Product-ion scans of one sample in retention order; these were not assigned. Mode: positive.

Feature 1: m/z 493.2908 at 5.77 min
strong (>30%): 184.072 107.085
medium (5-30%): 400.897 345.211 331.225 290.158 276.128 258.198 239.093 237.161 230.122 223.094 193.083 185.073 182.115 169.102 164.076 161.129 155.084 149.132 149.011 145.102 143.086 135.085 131.086 129.055 125.028 121.103 119.086 117.073 112.999 109.101 105.069 97.026 93.069 91.050

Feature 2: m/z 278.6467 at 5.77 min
strong (>30%): 198.965 184.074 181.024 166.059 158.036 125.001
medium (5-30%): 241.097 240.100 240.034 228.979 216.984 210.971 210.051 195.034 185.097 185.077 180.958 173.006 167.046 162.949 157.015 156.097 153.961 153.010 152.992 149.059 139.031 137.009 134.992 133.035 130.019 121.106 112.990 107.083 105.071 104.105

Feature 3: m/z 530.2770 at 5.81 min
strong (>30%): 351.258 333.239 285.246 276.130 275.122 259.203 211.212 173.132 161.132 135.085
medium (5-30%): 498.573 481.752 474.983 464.888 404.087 394.183 377.159 303.083 281.174 276.836 271.197 257.187 249.145 240.184 239.188 229.203 226.957 215.184 197.077 195.098 194.096 185.070 149.135 133.058 123.115 121.104

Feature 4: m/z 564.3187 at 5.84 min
strong (>30%): 506.240 505.230 104.107
medium (5-30%): 564.313 461.200 381.239 359.264 146.982
weak (<5%): 561.395 507.240 505.308 504.220 499.255 458.197 453.180 391.170 387.205 382.247 375.168 360.257 322.170 312.918 309.155 291.139 240.107 225.082 219.096 204.109 176.984 169.082 145.101 135.119 127.034 112.995 105.112 101.058

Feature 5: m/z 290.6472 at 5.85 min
strong (>30%): 240.105 210.963 198.969 192.955 184.073 180.959 162.943 136.937 125.000 104.106
medium (5-30%): 276.003 259.049 258.037 251.889 246.064 241.109 233.109 226.014 217.952 215.927 208.009 205.063 191.036 183.116 181.024 167.048 139.031 132.097 131.085 131.003 117.071 112.992 105.116 101.951 97.032 93.070

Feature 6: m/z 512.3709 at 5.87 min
strong (>30%): 104.107
medium (5-30%): 463.264 457.233 454.173 433.106 319.671 292.135 287.153 269.084 263.111 259.202 257.198 251.097 246.005 241.195 235.138 185.008 178.110 175.148 171.119 163.146 163.109 161.097 159.115 158.989 149.130 146.083 145.101 137.095 134.106 132.103 131.085 121.101 119.085 109.104 105.110

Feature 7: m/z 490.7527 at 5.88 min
strong (>30%): 488.360 472.225 431.240 386.180 381.190 327.274 324.264 291.044 261.032 245.119 243.120 220.123 217.195 184.071 183.121 137.133 125.092 104.108
medium (5-30%): 488.762 459.276 404.924 400.710 360.705 352.886 318.189 317.168 308.981 288.926 279.036 277.188 248.000 237.028 219.014 167.119 119.087 109.061

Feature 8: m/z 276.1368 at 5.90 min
strong (>30%): 131.002 112.992
medium (5-30%): 253.950 251.050 237.073 235.099 233.032 223.035 206.010 191.025 184.092 179.101 170.893 170.074 167.021 162.083 161.135 161.071 158.090 156.037 149.011 148.065 147.033 143.001 134.946 132.028 124.994 119.085 117.023 105.068 98.976 97.029 95.097 94.017 93.071 91.056

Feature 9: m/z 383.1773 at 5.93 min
strong (>30%): 367.191 359.726 313.201 302.147 293.058 228.059 221.122 156.035
medium (5-30%): 381.216 356.875 340.040 337.882 333.895 322.242 311.940 303.152 303.041 259.052 254.949 242.050 239.056 237.070 233.033 219.017 218.096 209.046 207.911 196.111 175.120 157.041 155.005 141.031 137.058 131.008 107.044 105.074

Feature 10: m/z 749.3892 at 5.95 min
strong (>30%): 696.710 660.782 651.799 619.816 608.311 602.880 596.554 589.449 584.421 572.736 565.770 551.268 534.140 511.165 504.273 488.718 485.919 458.977 442.265 442.169 407.237 389.197 387.170 381.124 368.158 365.212 339.057 314.116 313.157 262.185 237.106 231.135 209.055 150.977 134.032 102.067

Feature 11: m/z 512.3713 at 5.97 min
strong (>30%): 305.124 132.102 104.108
medium (5-30%): 509.372 495.339 469.370 460.304 456.316 397.922 383.171 377.307 359.028 341.072 335.260 335.103 332.163 330.876 313.203 267.119 257.195 239.059 225.073 224.094 210.975 205.020 184.075 183.118 169.996 167.036 166.101 159.122 145.017 140.965 135.117 133.100 109.063

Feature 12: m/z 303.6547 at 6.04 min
strong (>30%): 240.100 212.237 184.076 181.027 166.064 149.035
medium (5-30%): 243.139 242.100 232.109 231.078 229.040 228.980 228.078 227.064 218.050 216.985 213.246 213.132 211.103 210.968 198.964 197.144 197.052 192.961 183.040 182.027 180.957 177.048 163.043 162.948 129.070 127.022 125.000 118.925 112.996 109.105

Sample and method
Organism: Acropora yongei
Acquired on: maXis
Method: C18 UPLC, positive ESI, maXis Q-TOF
Material: coral tissue extract
Extract: 70% methanol
Study: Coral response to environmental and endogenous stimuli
